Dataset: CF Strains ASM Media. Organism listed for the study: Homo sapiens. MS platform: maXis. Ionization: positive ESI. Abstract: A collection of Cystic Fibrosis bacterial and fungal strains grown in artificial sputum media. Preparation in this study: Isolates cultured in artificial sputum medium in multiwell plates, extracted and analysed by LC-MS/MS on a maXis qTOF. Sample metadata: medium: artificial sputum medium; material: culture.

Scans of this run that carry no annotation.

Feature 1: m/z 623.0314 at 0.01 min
623.0313: 100%; 540.0065: 97%; 477.9892: 42%; 558.0183: 35%;
393.9677: 30%; 475.9940: 24%; 455.9857: 18%; 541.0062: 14%;
353.9548: 11%; 331.9552: 10%; 457.9849: 10%; 478.9874: 10%;
413.9832: 10%; 267.9386: 9%; 394.9787: 9%; 559.0150: 8%;
269.9379: 8%; 415.9755: 7%; 395.9656: 7%; 373.9659: 7%;
520.0041: 7%; 349.9595: 6%; 291.9418: 6%; 287.9455: 6%;
414.9842: 6%; 285.9552: 6%; 289.9460: 6%; 311.9469: 5%

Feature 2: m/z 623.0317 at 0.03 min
540.0058: 100%; 623.0334: 69%; 477.9900: 46%; 558.0156: 29%;
393.9691: 27%; 475.9961: 18%; 457.9878: 16%; 413.9713: 12%;
415.9763: 12%; 329.9550: 11%; 455.9871: 10%; 289.9418: 10%;
331.9543: 10%; 541.0085: 9%; 351.9586: 9%; 352.9427: 9%;
395.9660: 9%; 391.9744: 8%; 602.0271: 8%; 559.0234: 7%;
495.9964: 7%; 291.9341: 7%; 333.9502: 7%; 478.9977: 7%;
127.9861: 7%; 353.9555: 7%; 274.9271: 6%; 371.9714: 6%

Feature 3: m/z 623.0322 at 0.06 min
623.0308: 100%; 540.0052: 83%; 477.9895: 47%; 558.0138: 33%;
413.9771: 26%; 393.9706: 22%; 475.9924: 21%; 455.9861: 15%;
351.9576: 12%; 541.0062: 12%; 415.9723: 11%; 391.9717: 9%;
269.9361: 8%; 457.9890: 8%; 309.9572: 7%; 349.9684: 7%;
333.9568: 7%; 602.0052: 7%; 285.9510: 7%; 373.9733: 6%;
287.9478: 6%; 289.9402: 6%; 332.9335: 6%; 559.0208: 6%;
495.9992: 6%; 310.0094: 5%; 416.9546: 5%; 270.0032: 5%

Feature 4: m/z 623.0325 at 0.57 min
623.0350: 100%; 540.0070: 87%; 477.9896: 37%; 558.0164: 30%;
455.9902: 22%; 413.9776: 20%; 475.9948: 19%; 393.9738: 13%;
289.9414: 11%; 351.9577: 11%; 493.9992: 11%; 457.9868: 10%;
541.0128: 10%; 415.9735: 9%; 204.9674: 8%; 333.9565: 8%;
373.9643: 8%; 416.9788: 8%; 331.9540: 7%; 476.9914: 7%;
495.9942: 7%; 105.9811: 7%; 371.9719: 7%; 336.9577: 7%;
274.9330: 7%; 411.9827: 7%; 291.9423: 7%; 352.9524: 7%

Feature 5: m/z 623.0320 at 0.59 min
540.0067: 100%; 623.0300: 96%; 558.0142: 45%; 475.9950: 33%;
477.9906: 29%; 393.9682: 26%; 415.9718: 21%; 457.9814: 15%;
413.9787: 14%; 455.9877: 13%; 289.9437: 11%; 331.9543: 11%;
541.0076: 11%; 602.0148: 10%; 351.9588: 9%; 274.9306: 9%;
191.9606: 8%; 186.0895: 8%; 352.9479: 8%; 478.9945: 7%;
336.9463: 7%; 371.9662: 7%; 269.9344: 7%; 349.9656: 7%;
125.9889: 7%; 416.9654: 7%; 311.9474: 6%; 287.9540: 6%

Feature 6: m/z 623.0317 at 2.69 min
540.0057: 100%; 623.0304: 94%; 558.0161: 35%; 477.9896: 29%;
475.9929: 25%; 393.9717: 25%; 415.9703: 19%; 455.9915: 16%;
331.9518: 16%; 351.9614: 11%; 290.9270: 11%; 267.9398: 10%;
478.9765: 10%; 289.9439: 9%; 269.9358: 8%; 416.9632: 8%;
398.9652: 8%; 374.0266: 8%; 413.9749: 7%; 541.0096: 7%;
336.9462: 7%; 287.9446: 7%; 329.9562: 7%; 333.9462: 7%;
559.0192: 7%; 309.9442: 7%; 290.0079: 6%; 396.9375: 6%

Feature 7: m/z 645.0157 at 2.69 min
445.4860: 100%; 471.2870: 77%; 346.0672: 73%; 508.1840: 73%;
296.2359: 70%; 400.9954: 69%; 645.0184: 66%; 248.1237: 65%;
286.1482: 62%; 458.8300: 60%; 351.1854: 58%; 520.8403: 57%;
542.6907: 56%; 230.0205: 55%; 470.2519: 54%; 372.0992: 49%;
419.1731: 48%; 367.1958: 46%; 225.1117: 42%; 512.8685: 42%;
470.2950: 40%; 637.1230: 40%; 643.2541: 39%; 337.2783: 36%;
352.0464: 35%; 491.0164: 35%; 569.2646: 35%; 622.0057: 35%

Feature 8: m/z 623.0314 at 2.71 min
623.0310: 100%; 540.0076: 89%; 477.9927: 34%; 558.0153: 31%;
415.9723: 26%; 475.9931: 23%; 333.9525: 15%; 289.9459: 15%;
541.0085: 13%; 393.9665: 13%; 331.9520: 13%; 311.9382: 12%;
329.9625: 12%; 455.9853: 12%; 413.9763: 12%; 269.9284: 11%;
186.9624: 10%; 457.9831: 10%; 159.1016: 9%; 287.9501: 9%;
351.9584: 8%; 291.9341: 8%; 395.9679: 8%; 373.9628: 7%;
292.9269: 7%; 268.9282: 7%; 309.9461: 7%; 542.1030: 7%

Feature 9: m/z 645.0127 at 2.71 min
634.4168: 100%; 631.5861: 92%; 137.0722: 89%; 198.1143: 89%;
221.0798: 89%; 385.2001: 89%; 525.2504: 85%; 572.3805: 85%;
575.1135: 85%; 492.0964: 84%; 472.8767: 82%; 136.0733: 79%;
281.0934: 79%; 415.3443: 77%; 381.1028: 76%; 414.2674: 74%;
272.1341: 71%; 554.2266: 71%; 616.0366: 71%; 339.2088: 69%;
553.4267: 69%; 199.1762: 66%; 369.1832: 66%; 361.0133: 63%;
510.8136: 60%; 498.3159: 58%; 470.3082: 56%; 246.1520: 53%

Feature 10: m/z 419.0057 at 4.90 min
289.0088: 100%; 320.9989: 52%; 333.9868: 20%; 309.0188: 18%;
307.0154: 18%; 287.0132: 17%; 301.0029: 16%; 146.0577: 16%;
323.9993: 15%; 110.0655: 14%; 321.9951: 13%; 189.9436: 12%;
206.8286: 12%; 157.9303: 12%; 137.0583: 11%; 271.9931: 11%;
233.1364: 11%; 191.9713: 11%; 327.1844: 11%; 115.9589: 11%;
139.9404: 11%; 266.9614: 11%; 285.9836: 10%; 224.9493: 10%;
247.0123: 10%; 120.0443: 10%; 154.1634: 10%; 335.9826: 10%

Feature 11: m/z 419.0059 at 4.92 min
320.9982: 100%; 289.0083: 96%; 307.0201: 42%; 319.0038: 23%;
285.9938: 20%; 232.9621: 18%; 290.0128: 18%; 308.0202: 18%;
82.0662: 17%; 209.9835: 17%; 251.9682: 16%; 230.9865: 15%;
224.9509: 15%; 166.0128: 14%; 273.0269: 14%; 354.8047: 14%;
147.0647: 14%; 149.0214: 14%; 175.8355: 14%; 335.9911: 14%;
291.0069: 13%; 293.0092: 13%; 287.9907: 13%; 294.9409: 13%;
247.0823: 13%; 241.0577: 12%; 333.9898: 12%; 302.1466: 12%

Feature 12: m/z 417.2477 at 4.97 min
321.0012: 100%; 289.0100: 86%; 307.0186: 85%; 333.9913: 35%;
417.2483: 31%; 332.9781: 30%; 319.0143: 30%; 371.2409: 24%;
290.0147: 22%; 321.9962: 18%; 100.0220: 17%; 274.9889: 16%;
191.9762: 16%; 249.0327: 16%; 351.0925: 16%; 163.1133: 15%;
194.9431: 15%; 327.1412: 15%; 141.0195: 15%; 145.0443: 15%;
277.9660: 15%; 173.0054: 15%; 247.0165: 15%; 252.0091: 15%;
287.0070: 15%; 312.9529: 15%; 320.0149: 15%; 292.9992: 14%

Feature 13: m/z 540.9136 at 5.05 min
381.0309: 100%; 379.0318: 99%; 354.9458: 97%; 352.9474: 94%;
210.0667: 59%; 540.9119: 58%; 152.9988: 38%; 380.0403: 27%;
200.9557: 22%; 355.9500: 22%; 382.0367: 19%; 202.9540: 17%;
538.9146: 16%; 353.9528: 15%; 444.9255: 14%; 381.0758: 13%;
274.0310: 11%; 442.9214: 9%; 356.9511: 7%; 378.0133: 7%;
458.9425: 7%; 446.9203: 7%; 397.0283: 6%; 383.0429: 6%;
211.0746: 6%; 158.9861: 6%; 334.1458: 5%; 93.0484: 5%

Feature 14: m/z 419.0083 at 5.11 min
321.0004: 100%; 289.0089: 95%; 307.0206: 44%; 301.0086: 37%;
333.9914: 35%; 290.0127: 31%; 322.9990: 29%; 276.9298: 23%;
173.9729: 22%; 274.9872: 20%; 287.9772: 20%; 319.0100: 19%;
322.0038: 19%; 288.0312: 18%; 291.0128: 18%; 293.9755: 15%;
261.0123: 15%; 233.0060: 14%; 305.9872: 14%; 233.1881: 14%;
51.0746: 14%; 293.0004: 14%; 124.0211: 13%; 279.0143: 13%;
287.0142: 13%; 169.9727: 13%; 250.9657: 12%; 195.9436: 12%

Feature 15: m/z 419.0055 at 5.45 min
321.0002: 100%; 289.0082: 67%; 307.0201: 29%; 287.0110: 18%;
305.0180: 18%; 332.9785: 17%; 191.9766: 15%; 301.0067: 15%;
173.9635: 14%; 106.0651: 12%; 247.0187: 12%; 146.0583: 11%;
178.1205: 11%; 319.0062: 11%; 209.9814: 10%; 230.1325: 10%;
248.9954: 10%; 265.0230: 10%; 293.0039: 10%; 321.9975: 10%;
161.1065: 9%; 285.1542: 9%; 285.9722: 9%; 288.0035: 9%;
311.2677: 9%; 155.0064: 9%; 391.0277: 9%; 213.9649: 9%

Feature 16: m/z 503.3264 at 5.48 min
244.1691: 100%; 260.1644: 78%; 245.1716: 23%; 261.1670: 16%;
242.1520: 4%; 262.1723: 4%; 159.0675: 3%; 200.8348: 2%;
160.0762: 2%; 244.2407: 2%; 110.0738: 2%; 244.0919: 2%;
282.1494: 2%; 279.1138: 2%; 224.8941: 2%; 229.7765: 2%;
258.0851: 2%; 147.9700: 2%; 259.8221: 2%; 66.0579: 2%;
144.0453: 2%; 162.0564: 2%; 217.9960: 1%; 225.9776: 1%;
284.9424: 1%; 354.9730: 1%; 239.1325: 1%; 296.8967: 1%

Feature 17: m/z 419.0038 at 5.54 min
289.0102: 100%; 321.0001: 87%; 333.9869: 37%; 332.9826: 34%;
290.0142: 29%; 307.0240: 25%; 292.9998: 24%; 301.0079: 24%;
335.9899: 22%; 322.0003: 21%; 294.9374: 19%; 175.0719: 17%;
191.0548: 16%; 320.0078: 16%; 97.9297: 16%; 402.1867: 15%;
96.0620: 15%; 248.9399: 15%; 253.9554: 15%; 191.9754: 14%;
287.9998: 14%; 136.0269: 14%; 305.0247: 13%; 278.9445: 13%;
307.8538: 13%; 210.9860: 13%; 232.9574: 13%; 263.9333: 13%

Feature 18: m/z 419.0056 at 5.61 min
320.9983: 100%; 289.0085: 84%; 307.0173: 45%; 290.0143: 33%;
291.0079: 25%; 332.9828: 23%; 253.9568: 22%; 146.0590: 22%;
330.0420: 21%; 334.9826: 21%; 266.9499: 20%; 333.9896: 20%;
276.9345: 18%; 293.0030: 17%; 308.0228: 17%; 187.9800: 16%;
191.9803: 16%; 273.9796: 15%; 121.0222: 14%; 254.9811: 14%;
302.9938: 13%; 274.9928: 13%; 206.9487: 13%; 105.0663: 13%;
169.9740: 13%; 393.2198: 13%; 321.9968: 13%; 277.9395: 12%

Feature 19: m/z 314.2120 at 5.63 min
159.0654: 100%; 296.2025: 65%; 172.0730: 47%; 184.0756: 42%;
120.0445: 29%; 183.0652: 28%; 158.0573: 28%; 314.2088: 26%;
186.0898: 25%; 160.0754: 20%; 297.2010: 18%; 198.0889: 16%;
185.0769: 16%; 187.0936: 15%; 199.0996: 14%; 225.1081: 14%;
176.0703: 14%; 173.0840: 13%; 197.0876: 13%; 297.2362: 12%;
284.2050: 12%; 113.9152: 12%; 144.0455: 12%; 133.0986: 12%;
146.0877: 12%; 210.0944: 12%; 238.1256: 12%; 106.9349: 11%

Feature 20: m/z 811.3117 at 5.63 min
425.1373: 100%; 426.1373: 45%; 427.1411: 25%; 423.2330: 16%;
409.1641: 15%; 176.0597: 13%; 115.0361: 12%; 164.9338: 11%;
453.1765: 11%; 422.0234: 10%; 663.2569: 10%; 558.0007: 10%;
700.9127: 10%; 569.9772: 10%; 410.1834: 10%; 427.4515: 10%;
641.8593: 10%; 428.1484: 9%; 719.0853: 9%; 792.3267: 9%;
596.9700: 9%; 700.9758: 8%; 474.0493: 8%; 715.9172: 8%;
197.1309: 8%; 205.0430: 8%; 417.7261: 8%; 663.0573: 8%

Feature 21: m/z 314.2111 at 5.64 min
159.0660: 100%; 296.2021: 67%; 184.0741: 36%; 158.0591: 25%;
314.2127: 24%; 211.1036: 23%; 224.1053: 22%; 160.0733: 21%;
210.0991: 17%; 186.0508: 17%; 230.0238: 16%; 173.0831: 15%;
268.1061: 15%; 297.1980: 15%; 197.0945: 14%; 81.0680: 14%;
100.0420: 14%; 240.1390: 14%; 134.0681: 13%; 281.1802: 13%;
213.1195: 13%; 198.0934: 13%; 183.0827: 13%; 209.0818: 12%;
94.0618: 12%; 222.0962: 11%; 303.0597: 11%; 116.9156: 11%

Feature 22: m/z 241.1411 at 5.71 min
159.0677: 100%; 172.0739: 42%; 184.0737: 19%; 159.0919: 14%;
158.0564: 14%; 116.0467: 13%; 99.0879: 12%; 117.0511: 12%;
123.0821: 11%; 185.0769: 10%; 130.0613: 10%; 47.9762: 9%;
160.0736: 9%; 186.0923: 9%; 92.0598: 9%; 162.0540: 8%;
98.9830: 8%; 154.0623: 8%; 183.0676: 8%; 141.9962: 7%;
168.0785: 7%; 144.0764: 7%; 160.0535: 6%; 224.1080: 6%;
130.0840: 6%; 173.0813: 6%; 146.0589: 6%; 172.7990: 6%

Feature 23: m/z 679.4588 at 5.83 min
679.4595: 100%; 214.0781: 15%; 184.0721: 14%; 208.1687: 13%;
447.0695: 13%; 371.9422: 12%; 521.0630: 12%; 149.0069: 12%;
265.0130: 12%; 385.2236: 12%; 377.2052: 11%; 622.0334: 11%;
641.9897: 11%; 610.9851: 11%; 511.0248: 10%; 532.1567: 10%;
193.0686: 9%; 221.0296: 9%; 453.1854: 9%; 449.0008: 9%;
601.5145: 9%; 546.7970: 9%; 377.9043: 8%; 480.8988: 8%;
401.9675: 8%; 480.0448: 8%; 184.0398: 8%; 622.8840: 8%

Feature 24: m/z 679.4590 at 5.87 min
679.4614: 100%; 639.1823: 12%; 656.8013: 11%; 276.9264: 10%;
335.0880: 10%; 168.0140: 10%; 233.1759: 9%; 164.9311: 9%;
239.0219: 9%; 468.8351: 9%; 527.0424: 8%; 465.9729: 8%;
253.1971: 8%; 436.1336: 8%; 292.9063: 7%; 364.1778: 7%;
420.0611: 7%; 590.7062: 7%; 286.0677: 7%; 539.2743: 7%;
470.7654: 6%; 374.1114: 6%; 444.8572: 6%; 430.1803: 6%;
437.1887: 6%; 636.8275: 6%; 350.9845: 6%; 406.9246: 6%

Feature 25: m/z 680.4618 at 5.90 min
680.4619: 100%; 181.0345: 27%; 231.0166: 26%; 297.1742: 26%;
425.0051: 25%; 121.1095: 24%; 221.1153: 24%; 115.9538: 23%;
313.0725: 23%; 623.0277: 23%; 157.0223: 22%; 529.9212: 22%;
196.1077: 21%; 332.0673: 20%; 624.8102: 20%; 580.1729: 19%;
261.1677: 19%; 370.1846: 18%; 413.2767: 18%; 439.7985: 18%;
491.0342: 18%; 593.8651: 18%; 260.1651: 18%; 487.3016: 18%;
674.0865: 18%; 334.8770: 17%; 545.8630: 16%; 409.1852: 16%

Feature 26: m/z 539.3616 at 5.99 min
270.1819: 100%; 271.1917: 52%; 268.1665: 47%; 129.1040: 17%;
271.2331: 16%; 272.1855: 15%; 384.7437: 14%; 216.1422: 13%;
365.1267: 13%; 269.1748: 13%; 380.0558: 13%; 255.1143: 12%;
354.1908: 12%; 419.9958: 12%; 184.0754: 12%; 197.0414: 12%;
348.9689: 12%; 302.9556: 12%; 169.0177: 11%; 211.0957: 11%;
389.2564: 11%; 337.2357: 11%; 361.8977: 11%; 138.1379: 10%;
120.0791: 10%; 130.9992: 10%; 223.1002: 10%; 537.4017: 10%

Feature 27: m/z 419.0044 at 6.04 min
321.0017: 100%; 289.0063: 85%; 307.0166: 56%; 290.0093: 30%;
333.9926: 28%; 301.0093: 26%; 321.9971: 24%; 293.0047: 23%;
154.9914: 22%; 319.0013: 21%; 146.0584: 19%; 52.9079: 18%;
322.9994: 18%; 247.0167: 17%; 308.0562: 16%; 287.0246: 16%;
332.9813: 16%; 263.9947: 15%; 121.1008: 15%; 124.8371: 15%;
169.9769: 14%; 191.0631: 14%; 274.9917: 14%; 187.0018: 14%;
173.9678: 14%; 162.9991: 13%; 301.9324: 13%; 107.0829: 13%

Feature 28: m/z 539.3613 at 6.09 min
270.1841: 100%; 271.1866: 30%; 268.1666: 11%; 159.0664: 7%;
437.1872: 5%; 270.2451: 5%; 437.2464: 5%; 433.9398: 5%;
184.0673: 5%; 56.0133: 5%; 181.8132: 5%; 272.2044: 5%;
98.9769: 5%; 150.9738: 4%; 123.0554: 4%; 220.9408: 4%;
284.1441: 4%; 320.9861: 4%; 127.0701: 4%; 232.9450: 4%;
274.2758: 4%; 329.1466: 4%; 271.2296: 4%; 245.0676: 4%;
350.9022: 4%; 124.0807: 4%; 247.9327: 4%; 401.2142: 4%

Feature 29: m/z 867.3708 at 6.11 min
453.1688: 100%; 454.1703: 33%; 437.1937: 17%; 455.1712: 12%;
456.1769: 5%; 438.2118: 4%; 119.0834: 4%; 316.3659: 4%;
451.3579: 3%; 453.2691: 3%; 396.3158: 3%; 747.1184: 3%;
205.0028: 3%; 288.9661: 3%; 649.1964: 3%; 459.2216: 3%;
288.8073: 3%; 292.9332: 3%; 352.1955: 3%; 450.8386: 3%;
452.4989: 3%; 186.0894: 2%; 339.1682: 2%; 456.4357: 2%;
589.2522: 2%; 572.9746: 2%; 415.2224: 2%; 437.2464: 2%

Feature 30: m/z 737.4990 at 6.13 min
737.5051: 100%; 437.1941: 47%; 438.1921: 21%; 167.0284: 12%;
284.8871: 11%; 640.9670: 11%; 374.0841: 11%; 644.0367: 11%;
466.3416: 10%; 129.1039: 10%; 296.8931: 10%; 435.9505: 10%;
378.9054: 10%; 117.0921: 9%; 185.9945: 9%; 572.1518: 9%;
437.2994: 8%; 273.1021: 8%; 371.2062: 8%; 252.2741: 8%;
440.8911: 8%; 670.9673: 8%; 273.0299: 8%; 340.9534: 8%;
599.5020: 8%; 629.0005: 8%; 246.9790: 7%; 323.1873: 7%

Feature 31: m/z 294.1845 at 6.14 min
184.0754: 100%; 159.0663: 39%; 185.0818: 38%; 172.0729: 23%;
168.0817: 14%; 186.0860: 13%; 169.0830: 10%; 198.0928: 9%;
160.0713: 8%; 199.0991: 8%; 173.0844: 8%; 92.0578: 6%;
226.1208: 6%; 129.0632: 5%; 193.0602: 5%; 183.0754: 5%;
167.0310: 5%; 125.9990: 5%; 161.0986: 5%; 182.8496: 5%;
225.1117: 5%; 170.0607: 5%; 46.9680: 5%; 212.1134: 5%;
176.0436: 5%; 158.0574: 5%; 156.0788: 4%; 161.1289: 4%

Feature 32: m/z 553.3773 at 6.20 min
284.2006: 100%; 272.2010: 29%; 270.1840: 26%; 285.2043: 17%;
273.2025: 7%; 271.1883: 7%; 159.0675: 2%; 273.2331: 2%;
437.1872: 2%; 201.1024: 2%; 157.0222: 2%; 90.9340: 1%;
161.8716: 1%; 286.1990: 1%; 292.1682: 1%; 177.0896: 1%;
210.0859: 1%; 353.9585: 1%; 65.0568: 1%; 272.1306: 1%;
282.1439: 1%; 186.0867: 1%; 251.8827: 1%; 287.2015: 1%;
284.9567: 1%; 214.2117: 1%; 270.0980: 1%; 124.9214: 1%

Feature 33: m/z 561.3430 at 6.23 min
294.1828: 100%; 288.1967: 83%; 272.1999: 66%; 292.1654: 34%;
289.1984: 25%; 295.1817: 24%; 273.2043: 21%; 293.1695: 16%;
270.1810: 11%; 291.1922: 11%; 102.0601: 8%; 372.7168: 7%;
406.9925: 7%; 288.2472: 7%; 105.0275: 6%; 413.8910: 6%;
393.2629: 6%; 525.1863: 6%; 287.2152: 6%; 141.0714: 6%;
292.1974: 6%; 271.7570: 5%; 212.1801: 5%; 379.8890: 5%;
302.9382: 5%; 335.2063: 5%; 260.8998: 5%; 274.2087: 5%

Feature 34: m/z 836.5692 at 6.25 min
294.1826: 100%; 295.1850: 24%; 292.1649: 13%; 293.1702: 7%;
565.3709: 5%; 296.1901: 4%; 272.2034: 3%; 273.2061: 3%;
311.1761: 3%; 312.2046: 3%; 335.2068: 3%; 212.9163: 2%;
218.0549: 2%; 272.2281: 2%; 563.3710: 2%; 564.3537: 2%;
456.0116: 2%; 184.0714: 2%; 313.2072: 2%; 761.2635: 2%;
271.1885: 2%; 357.1562: 2%; 359.0220: 2%; 268.1971: 2%;
134.1325: 2%; 142.0056: 2%; 310.1759: 2%; 312.2396: 2%

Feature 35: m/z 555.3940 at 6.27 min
272.2002: 100%; 288.1946: 78%; 284.2002: 46%; 270.1846: 46%;
271.1850: 15%; 285.2057: 11%; 286.2043: 6%; 273.1999: 6%;
276.1891: 4%; 282.9327: 4%; 482.5304: 4%; 329.1902: 4%;
172.0784: 4%; 388.7625: 4%; 124.9457: 3%; 155.0285: 3%;
476.0115: 3%; 184.0694: 3%; 334.8479: 3%; 461.1879: 3%;
214.1071: 3%; 102.1023: 3%; 211.1881: 3%; 159.0665: 3%;
291.2552: 3%; 342.8945: 3%; 182.8766: 3%; 197.1279: 3%

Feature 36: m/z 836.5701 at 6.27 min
294.1812: 100%; 295.1883: 22%; 292.1678: 17%; 312.1891: 12%;
310.1888: 10%; 622.0557: 10%; 295.1183: 9%; 565.3865: 9%;
237.7972: 8%; 477.1745: 8%; 297.2017: 8%; 345.9565: 8%;
184.0748: 8%; 289.1996: 8%; 284.1645: 8%; 188.1043: 7%;
708.9447: 7%; 788.2299: 7%; 313.2660: 7%; 336.2133: 7%;
274.2204: 7%; 717.0232: 7%; 293.1697: 7%; 551.2776: 7%;
564.4990: 7%; 635.8596: 7%; 314.9606: 7%; 273.2009: 6%

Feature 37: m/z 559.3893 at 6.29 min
288.1954: 100%; 272.2014: 91%; 273.2033: 32%; 289.1988: 31%;
270.1871: 28%; 271.1914: 18%; 274.2083: 10%; 285.2031: 7%;
284.1990: 6%; 292.1690: 6%; 335.2298: 6%; 286.2323: 5%;
173.0838: 5%; 272.1406: 5%; 246.9853: 5%; 122.9276: 4%;
152.1510: 4%; 204.8094: 4%; 198.0891: 4%; 275.2187: 4%;
290.1960: 4%; 216.2708: 4%; 272.9315: 4%; 186.0244: 4%;
159.0665: 3%; 162.0589: 3%; 160.0332: 3%; 285.9768: 3%

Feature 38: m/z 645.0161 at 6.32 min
645.0120: 100%; 357.1185: 89%; 417.0596: 89%; 486.8453: 85%;
218.1252: 81%; 251.1861: 78%; 265.0744: 77%; 203.1288: 74%;
175.1349: 73%; 149.0116: 71%; 386.8872: 71%; 422.2393: 71%;
571.3060: 70%; 623.0524: 70%; 545.3986: 68%; 552.2114: 67%;
408.6866: 66%; 156.9924: 64%; 554.7788: 64%; 503.1910: 63%;
581.2698: 63%; 627.4299: 63%; 371.1757: 59%; 234.1786: 58%;
279.1802: 56%; 407.2974: 56%; 508.1841: 56%; 517.6652: 56%

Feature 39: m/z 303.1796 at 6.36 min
260.1631: 100%; 159.0656: 71%; 162.0529: 30%; 172.0762: 28%;
186.0930: 27%; 261.1649: 27%; 175.0613: 21%; 197.0833: 21%;
130.0655: 15%; 268.2947: 14%; 139.0178: 13%; 217.0316: 13%;
301.1902: 12%; 226.0762: 12%; 86.9264: 12%; 186.0597: 12%;
213.1107: 12%; 91.0535: 11%; 188.0667: 11%; 200.1016: 11%;
121.0592: 10%; 176.9628: 10%; 242.1483: 10%; 287.1816: 10%;
298.0659: 10%; 160.0710: 10%; 84.1120: 10%; 263.0524: 10%

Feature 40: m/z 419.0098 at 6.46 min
320.9953: 100%; 289.0105: 88%; 333.9891: 42%; 307.0188: 41%;
322.0027: 32%; 305.0248: 26%; 266.9453: 22%; 290.0103: 21%;
274.9943: 20%; 173.9682: 18%; 293.0002: 17%; 199.0809: 16%;
258.9898: 16%; 252.9694: 16%; 161.9805: 16%; 192.9720: 15%;
221.9794: 15%; 251.9524: 14%; 310.9097: 14%; 332.9812: 14%;
102.0903: 14%; 281.9439: 13%; 285.9770: 13%; 124.9993: 13%;
169.9671: 13%; 289.0603: 13%; 253.9702: 13%; 291.9934: 13%

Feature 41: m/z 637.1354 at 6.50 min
260.1624: 100%; 536.0886: 85%; 333.9882: 48%; 294.9456: 46%;
537.0969: 30%; 276.9304: 23%; 637.1313: 21%; 492.1258: 18%;
175.0629: 18%; 538.0864: 16%; 461.1024: 16%; 204.8407: 16%;
307.0207: 14%; 261.1733: 14%; 289.0051: 13%; 352.0652: 13%;
415.1099: 13%; 529.8478: 12%; 184.0936: 12%; 539.0294: 12%;
354.1907: 12%; 259.1913: 12%; 529.1252: 12%; 262.9878: 11%;
292.7871: 11%; 485.1581: 11%; 308.9359: 11%; 536.1448: 11%

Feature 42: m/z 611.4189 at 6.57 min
298.2169: 100%; 314.2124: 84%; 299.2205: 23%; 315.2187: 22%;
608.3790: 11%; 296.1984: 10%; 325.2566: 9%; 219.0776: 9%;
318.1935: 8%; 395.2013: 8%; 109.0992: 8%; 206.9659: 8%;
568.9381: 8%; 300.1115: 8%; 503.1781: 8%; 361.0589: 7%;
354.1610: 7%; 369.0224: 7%; 419.1125: 7%; 252.9284: 7%;
350.0320: 7%; 301.2352: 6%; 539.2284: 6%; 609.3193: 6%;
264.2726: 6%; 297.8705: 6%; 458.2686: 6%; 517.8691: 6%

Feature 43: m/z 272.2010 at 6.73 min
159.0677: 100%; 172.0750: 66%; 272.2013: 48%; 184.0752: 38%;
147.0659: 27%; 175.0605: 24%; 146.0606: 21%; 186.0877: 20%;
130.0632: 17%; 158.0616: 17%; 186.0543: 15%; 174.0549: 14%;
270.1832: 14%; 185.0789: 13%; 188.0718: 13%; 176.0701: 12%;
173.0794: 12%; 228.1037: 11%; 162.0550: 11%; 104.0460: 10%;
189.0734: 10%; 202.0801: 10%; 129.9796: 10%; 201.0865: 10%;
148.0708: 9%; 168.0781: 9%; 158.0928: 9%; 200.0806: 9%

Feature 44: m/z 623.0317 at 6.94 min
623.0315: 100%; 540.0061: 69%; 477.9899: 38%; 312.2313: 27%;
413.9773: 21%; 558.0178: 20%; 393.9673: 20%; 415.9739: 19%;
541.0135: 17%; 269.9408: 13%; 310.2217: 12%; 123.9966: 10%;
327.3305: 10%; 331.9550: 10%; 494.0058: 10%; 455.9828: 10%;
354.9442: 9%; 285.9543: 9%; 475.9925: 9%; 233.1902: 9%;
478.9977: 8%; 351.9591: 8%; 373.9586: 8%; 608.6922: 8%;
353.9514: 8%; 270.9809: 7%; 148.8806: 7%; 394.9982: 7%

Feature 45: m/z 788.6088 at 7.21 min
184.0730: 100%; 605.5481: 10%; 157.0323: 10%; 215.0273: 10%;
648.6011: 10%; 171.0604: 10%; 189.0079: 10%; 75.9120: 9%;
492.6655: 9%; 133.0939: 9%; 283.2839: 9%; 404.9980: 9%;
177.1083: 8%; 644.3792: 8%; 185.0759: 8%; 606.5415: 8%;
339.2527: 8%; 371.1567: 7%; 415.2147: 7%; 638.9360: 7%;
788.6095: 7%; 784.5787: 7%; 486.8235: 7%; 656.1900: 7%;
419.2222: 7%; 621.0745: 7%; 454.2093: 6%; 149.0093: 6%

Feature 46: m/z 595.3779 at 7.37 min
319.2242: 100%; 301.1392: 44%; 595.3806: 31%; 320.2257: 22%;
205.0910: 13%; 279.2328: 11%; 173.8770: 10%; 121.0963: 9%;
135.0871: 9%; 445.8551: 8%; 292.7835: 8%; 326.2440: 8%;
477.1306: 8%; 315.0026: 8%; 218.0135: 7%; 321.2194: 7%;
300.2454: 7%; 317.2032: 7%; 137.9836: 6%; 245.0770: 6%;
293.9207: 6%; 254.0896: 6%; 562.0499: 6%; 164.9258: 6%;
209.0901: 6%; 252.8332: 6%; 318.8528: 6%; 581.2454: 6%

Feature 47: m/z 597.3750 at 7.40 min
319.2246: 100%; 301.1410: 38%; 320.2264: 15%; 595.3817: 13%;
321.2311: 7%; 302.1432: 6%; 331.1804: 5%; 237.1202: 4%;
231.1072: 4%; 284.0706: 4%; 298.3495: 4%; 263.2006: 4%;
313.2940: 4%; 133.0829: 4%; 242.2905: 4%; 564.9523: 4%;
142.0600: 3%; 188.9859: 3%; 489.9863: 3%; 393.1487: 3%;
462.8755: 3%; 158.9737: 3%; 303.2517: 3%; 225.0819: 3%;
315.2145: 3%; 476.3626: 3%; 594.4124: 3%; 307.1007: 3%

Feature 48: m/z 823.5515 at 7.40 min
527.3184: 100%; 528.3218: 41%; 529.3174: 21%; 357.1914: 5%;
528.6531: 4%; 399.2538: 3%; 527.8544: 3%; 527.1288: 3%;
267.2682: 3%; 609.0699: 3%; 410.1748: 3%; 341.2307: 3%;
186.0786: 3%; 107.0026: 2%; 184.0718: 2%; 381.2616: 2%;
391.4084: 2%; 96.9152: 2%; 231.0800: 2%; 765.6185: 2%;
821.4996: 2%; 211.1360: 2%; 382.3300: 2%; 492.3079: 2%;
667.3630: 2%; 357.2650: 2%; 804.5812: 2%; 228.1822: 2%

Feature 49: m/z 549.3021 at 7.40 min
379.1684: 100%; 319.2255: 15%; 273.1713: 12%; 104.9908: 12%;
247.2067: 11%; 233.1094: 11%; 135.0988: 11%; 115.9567: 10%;
546.3041: 10%; 322.2375: 10%; 251.1451: 10%; 253.1780: 10%;
86.0943: 9%; 102.0621: 9%; 138.0491: 9%; 381.1765: 9%;
453.2394: 9%; 121.0657: 9%; 133.0840: 9%; 194.1445: 9%;
529.1251: 9%; 193.1127: 8%; 256.1631: 8%; 312.1832: 8%;
149.0188: 8%; 379.2148: 8%; 403.2316: 8%; 501.1641: 8%

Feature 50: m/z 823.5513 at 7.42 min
527.3174: 100%; 528.3220: 48%; 319.2206: 16%; 381.2589: 14%;
527.4049: 14%; 268.2976: 11%; 171.1434: 10%; 184.0736: 10%;
265.0224: 9%; 618.6140: 9%; 185.0828: 9%; 531.2852: 9%;
345.0250: 8%; 409.1124: 8%; 379.1700: 8%; 320.2279: 8%;
152.9882: 7%; 357.2271: 7%; 385.3401: 7%; 407.3051: 7%;
669.0787: 7%; 359.1537: 7%; 496.3338: 7%; 550.3067: 7%;
97.0639: 7%; 242.2811: 7%; 528.3934: 7%; 632.6599: 7%

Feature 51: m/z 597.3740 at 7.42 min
319.2240: 100%; 320.2239: 40%; 301.1403: 24%; 201.0516: 13%;
243.0676: 12%; 319.2809: 12%; 595.3995: 11%; 284.2044: 10%;
294.9370: 10%; 346.1077: 9%; 319.3321: 9%; 302.1324: 9%;
133.0845: 9%; 321.2321: 9%; 188.9776: 9%; 305.0799: 9%;
449.1139: 9%; 531.1156: 8%; 353.2072: 8%; 241.0666: 8%;
98.9710: 8%; 413.1970: 8%; 561.0370: 8%; 184.0751: 7%;
206.0229: 7%; 456.1553: 7%; 288.9728: 7%; 413.1522: 7%
